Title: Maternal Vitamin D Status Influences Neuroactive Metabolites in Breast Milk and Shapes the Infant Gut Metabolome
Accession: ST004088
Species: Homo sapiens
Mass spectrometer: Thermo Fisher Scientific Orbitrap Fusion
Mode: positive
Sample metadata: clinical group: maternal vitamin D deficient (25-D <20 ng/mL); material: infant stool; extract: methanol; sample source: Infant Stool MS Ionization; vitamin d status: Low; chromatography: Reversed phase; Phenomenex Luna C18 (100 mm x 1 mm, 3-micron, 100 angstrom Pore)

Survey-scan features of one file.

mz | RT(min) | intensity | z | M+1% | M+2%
371.3659 | 21.91 | 1.8e4 | - | - | -
372.3040 | 21.92 | 1.5e4 | - | - | -
414.4303 | 21.92 | 1.1e5 | 1 | 31 | 4
454.2924 | 21.93 | 6.6e4 | - | - | -
368.4250 | 21.94 | 1.7e4 | 1 | 33 | -
298.1443 | 21.97 | 2.6e4 | - | - | -
267.6470 | 21.97 | 2.5e4 | - | - | -
129.0546 | 21.98 | 1.2e5 | - | - | -
297.1467 | 21.98 | 6.5e4 | - | - | -
295.6425 | 21.98 | 3.1e4 | 2 | 48 | -
112.0180 | 21.99 | 1.2e5 | - | - | -
184.1121 | 21.99 | 2.7e4 | - | - | -
129.0546 | 22.00 | 1.2e5 | - | - | -
371.3006 | 22.00 | 8.1e4 | - | - | -
371.3008 | 22.02 | 7.2e4 | - | - | -
297.6484 | 22.03 | 1.8e4 | - | - | -
373.2695 | 22.03 | 1.6e4 | - | - | -
371.3295 | 22.04 | 5.7e4 | - | - | -
165.9829 | 22.06 | 2.7e4 | - | - | -
277.1797 | 22.08 | 1.8e4 | - | - | -
129.0546 | 22.09 | 1.2e5 | - | - | -
221.1172 | 22.09 | 2.1e4 | - | - | -
295.2267 | 22.09 | 2.1e4 | - | - | -
233.1536 | 22.09 | 7.5e4 | - | - | -
388.3419 | 22.09 | 6.8e4 | - | - | -
129.0546 | 22.14 | 1.3e5 | - | - | -
171.1380 | 22.15 | 1.5e4 | - | - | -
199.1693 | 22.16 | 2.0e4 | - | - | -
219.2107 | 22.16 | 7.7e4 | - | - | -
545.4771 | 22.16 | 3.1e4 | - | - | -
129.0546 | 22.19 | 1.2e5 | - | - | -
370.1885 | 22.19 | 8.1e4 | 1 | 19 | 38
367.1805 | 22.19 | 5.1e4 | 1 | 16 | -
327.0780 | 22.19 | 3.6e4 | - | - | -
220.2141 | 22.19 | 1.6e4 | - | - | -
402.9552 | 22.19 | 1.4e4 | - | - | -
371.3007 | 22.20 | 7.2e4 | - | - | -
129.0546 | 22.25 | 1.3e5 | - | - | -
219.1743 | 22.26 | 1.8e4 | - | - | -
371.3316 | 22.27 | 6.1e4 | - | - | -
